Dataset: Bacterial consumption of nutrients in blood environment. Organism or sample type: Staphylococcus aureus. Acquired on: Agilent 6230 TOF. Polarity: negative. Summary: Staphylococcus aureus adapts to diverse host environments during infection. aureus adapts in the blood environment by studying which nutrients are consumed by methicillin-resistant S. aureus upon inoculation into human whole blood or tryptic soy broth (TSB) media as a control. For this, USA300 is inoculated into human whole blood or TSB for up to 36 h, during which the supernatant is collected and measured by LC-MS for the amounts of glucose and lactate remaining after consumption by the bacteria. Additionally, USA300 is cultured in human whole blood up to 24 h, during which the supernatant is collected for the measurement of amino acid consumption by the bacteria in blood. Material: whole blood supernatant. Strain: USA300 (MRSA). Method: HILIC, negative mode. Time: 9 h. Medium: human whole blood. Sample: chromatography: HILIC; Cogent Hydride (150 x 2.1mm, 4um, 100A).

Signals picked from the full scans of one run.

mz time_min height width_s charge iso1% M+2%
129.018 1.00 5.7e5 13 1 6 -
85.029 1.00 2.8e5 13 - - -
355.203 1.00 2.4e5 4 - - -
277.142 1.00 1.8e5 4 - - -
473.287 1.00 1.6e5 5 1 33 -
115.001 1.00 1.6e5 12 - - -
302.011 1.00 1.3e5 6 1 25 -
307.202 1.00 8.7e4 4 - - -
399.151 1.00 8.0e4 5 - - -
577.478 1.00 7.7e4 7 - - -
401.152 1.00 7.4e4 7 - - -
563.289 1.00 7.3e4 10 1 34 -
401.239 1.00 6.5e4 4 - - -
637.381 1.00 6.1e4 7 1 44 99
561.281 1.00 5.7e4 10 - - -
495.308 1.00 5.6e4 10 - - -
335.231 1.00 5.4e4 4 - - -
659.409 1.00 4.9e4 8 1 45 43
155.010 1.00 4.9e4 8 - - -
589.308 1.00 4.3e4 6 - - -
541.265 1.00 4.2e4 8 1 35 -
539.269 1.00 3.8e4 4 - - -
399.223 1.00 3.5e4 4 - - -
587.303 1.00 3.5e4 10 - - -
535.271 1.00 3.4e4 10 - - -
617.458 1.00 3.3e4 11 - - -
212.927 1.00 3.2e4 5 - - -
161.984 1.01 3.1e5 9 1 7 -
153.017 1.01 6.3e4 7 - - -
562.269 1.01 4.1e4 6 - - -
329.151 1.03 6.6e5 5 1 21 37
373.101 1.03 3.2e5 5 1 19 99
275.035 1.03 1.8e5 4 - - -
218.965 1.03 1.4e5 4 - - -
269.138 1.03 7.6e4 4 - - -
276.034 1.03 5.3e4 5 - - -
220.962 1.03 5.0e4 4 - - -
206.787 1.03 4.6e4 15 - - -
245.985 1.03 3.6e4 6 - - -
178.898 1.05 2.0e5 7 - - -
176.900 1.05 1.9e5 8 - - -
289.996 1.05 7.7e4 8 - - -
183.042 1.05 5.9e4 5 - - -
176.827 1.05 5.3e4 10 - - -
456.170 1.05 5.2e4 5 - - -
454.171 1.05 5.1e4 4 - - -
291.993 1.05 3.8e4 10 - - -
241.756 1.06 8.4e4 24 - - -
228.986 1.06 7.1e4 4 - - -
222.765 1.06 6.6e4 9 - - -
365.208 1.06 6.4e4 4 - - -
258.096 1.06 6.0e4 6 - - -
409.153 1.06 5.4e4 6 - - -
239.758 1.06 4.7e4 24 - - -
165.053 1.08 9.1e5 5 1 11 -
201.031 1.08 7.7e5 5 - - -
203.029 1.08 2.9e5 5 - - -
244.981 1.08 2.0e5 4 - - -
246.980 1.08 2.0e5 4 - - -
202.037 1.08 1.1e5 4 - - -
263.035 1.08 1.0e5 6 - - -
204.062 1.08 7.8e4 4 - - -
481.315 1.08 6.6e4 5 - - -
483.329 1.08 6.5e4 5 - - -
326.010 1.08 5.4e4 5 - - -
501.329 1.08 5.3e4 4 - - -
224.762 1.08 5.2e4 21 - - -
280.058 1.08 4.8e4 5 - - -
447.340 1.08 4.5e4 5 - - -
571.300 1.08 4.4e4 4 - - -
499.315 1.08 4.3e4 5 - - -
287.997 1.08 4.1e4 9 - - -
527.340 1.08 4.0e4 6 - - -
343.148 1.08 3.6e4 4 - - -
531.280 1.08 3.6e4 5 - - -
131.070 1.10 1.2e6 5 1 7 -
167.047 1.10 1.1e6 5 1 8 38
217.027 1.10 1.9e5 4 - - -
262.973 1.10 1.0e5 5 - - -
229.053 1.10 9.1e4 6 - - -
219.023 1.10 7.8e4 7 - - -
427.257 1.10 3.8e4 4 - - -
519.395 1.10 3.8e4 5 - - -
315.118 1.11 1.2e6 4 1 17 -
117.051 1.11 5.7e5 5 1 6 -
395.045 1.11 4.8e5 4 - - -
397.043 1.11 4.6e5 5 - - -
181.049 1.11 3.8e5 5 - - -
153.030 1.11 3.5e5 5 1 7 -
216.051 1.11 1.6e5 4 - - -
145.014 1.11 8.7e4 11 - - -
140.996 1.11 7.4e4 13 - - -
214.026 1.11 6.5e4 4 - - -
196.945 1.11 6.2e4 5 - - -
182.928 1.11 5.8e4 4 - - -
375.106 1.11 5.1e4 4 - - -
180.814 1.11 4.8e4 14 - - -
234.994 1.11 4.4e4 5 - - -
383.220 1.11 4.3e4 5 - - -
182.049 1.11 4.3e4 4 - - -
288.107 1.11 3.5e4 11 - - -
103.003 1.13 8.7e5 5 1 4 -
117.018 1.13 7.4e5 5 1 5 -
59.014 1.13 1.9e5 5 - - -
205.032 1.13 1.0e5 7 - - -
331.149 1.13 8.7e4 4 - - -
163.039 1.13 8.4e4 12 - - -
87.008 1.13 6.7e4 17 - - -
266.738 1.13 6.2e4 16 - - -
238.084 1.13 6.1e4 4 - - -
275.040 1.13 6.1e4 6 - - -
176.822 1.13 5.9e4 6 - - -
73.029 1.13 4.6e4 4 - - -
179.034 1.13 3.8e4 4 - - -
161.044 1.15 5.1e5 6 - - -
241.009 1.15 2.0e5 9 - - -
405.028 1.15 1.3e5 4 - - -
178.815 1.15 9.9e4 13 - - -
111.007 1.15 9.1e4 17 - - -
268.737 1.15 5.9e4 15 - - -
221.031 1.15 4.2e4 9 - - -
147.029 1.16 8.2e5 7 1 7 -
133.009 1.16 1.3e5 9 - - -
347.145 1.16 1.2e5 7 - - -
448.306 1.16 5.4e4 4 - - -
208.072 1.16 3.6e4 4 - - -
484.282 1.16 3.4e4 4 - - -
89.024 1.18 1.6e6 6 1 4 -
416.132 1.18 1.4e5 7 1 23 -
125.000 1.20 1.7e6 6 1 4 35
197.806 1.20 1.2e6 5 - - -
195.809 1.20 8.8e5 5 - - -
199.803 1.20 6.1e5 5 1 2 23
200.096 1.20 2.5e5 6 - - -
202.093 1.20 1.8e5 8 - - -
172.841 1.20 9.2e4 23 - - -
162.837 1.20 6.7e4 19 - - -
92.927 1.20 6.7e4 6 - - -
160.840 1.20 6.6e4 19 - - -
193.813 1.20 5.2e4 6 - - -
70.945 1.20 4.8e4 6 - - -
94.924 1.20 4.3e4 6 - - -
72.942 1.20 3.7e4 4 - - -
133.048 1.21 1.8e5 5 1 6 -
213.001 1.21 1.2e5 5 - - -
228.989 1.21 1.1e5 4 - - -
189.040 1.21 9.5e4 4 - - -
188.052 1.21 8.4e4 5 - - -
256.951 1.21 5.6e4 6 - - -
955.972 1.23 1.2e6 53 1 22 37
175.025 1.23 7.7e5 6 1 9 -
119.034 1.23 3.3e5 17 1 6 -
211.000 1.23 3.0e5 6 - - -
155.011 1.23 1.7e5 16 1 7 29
183.041 1.23 1.1e5 6 - - -
331.044 1.23 6.9e4 4 - - -
256.074 1.23 4.1e4 14 - - -
351.070 1.23 3.6e4 4 - - -
229.083 1.23 3.4e4 6 - - -
105.018 1.25 8.4e4 8 - - -
401.074 1.26 6.4e4 5 - - -
205.034 1.26 6.2e4 11 - - -
144.922 1.28 1.7e5 6 1 14 5
405.028 1.30 1.1e5 6 - - -
191.018 1.31 8.6e6 7 1 7 2
124.999 1.33 9.7e5 6 1 4 37
89.024 1.33 9.7e5 5 1 4 -
186.043 1.33 1.5e5 3 - - -
448.305 1.33 6.7e4 4 - - -
177.038 1.35 2.1e5 14 1 9 -
424.161 1.35 3.6e4 6 - - -
135.028 1.36 8.1e5 7 1 6 -
174.038 1.36 1.7e5 5 - - -
160.059 1.36 1.0e5 7 - - -
390.177 1.36 6.3e4 4 - - -
196.037 1.36 6.2e4 8 - - -
185.992 1.36 5.8e4 8 - - -
299.080 1.36 5.3e4 6 - - -
443.177 1.36 4.1e4 7 1 28 19
313.076 1.36 4.0e4 7 - - -
271.068 1.36 3.5e4 5 - - -
499.205 1.36 3.5e4 12 1 32 -
144.030 1.36 3.4e4 8 - - -
128.034 1.38 2.8e6 5 1 7 -
164.010 1.38 2.5e6 5 - - -
257.076 1.38 1.2e6 4 1 13 -
166.008 1.38 8.2e5 6 - - -
376.162 1.38 2.6e5 5 - - -
178.839 1.38 2.3e5 6 - - -
149.041 1.38 2.2e5 6 - - -
277.093 1.38 2.1e5 5 1 27 -
176.839 1.38 1.9e5 5 - - -
356.145 1.38 1.9e5 6 - - -
146.044 1.38 1.8e5 5 - - -
370.159 1.38 1.6e5 5 - - -
174.838 1.38 1.5e5 5 1 15 -
180.837 1.38 1.1e5 6 - - -
153.867 1.38 1.1e5 10 - - -
378.159 1.38 1.0e5 4 - - -
242.027 1.38 9.9e4 5 - - -
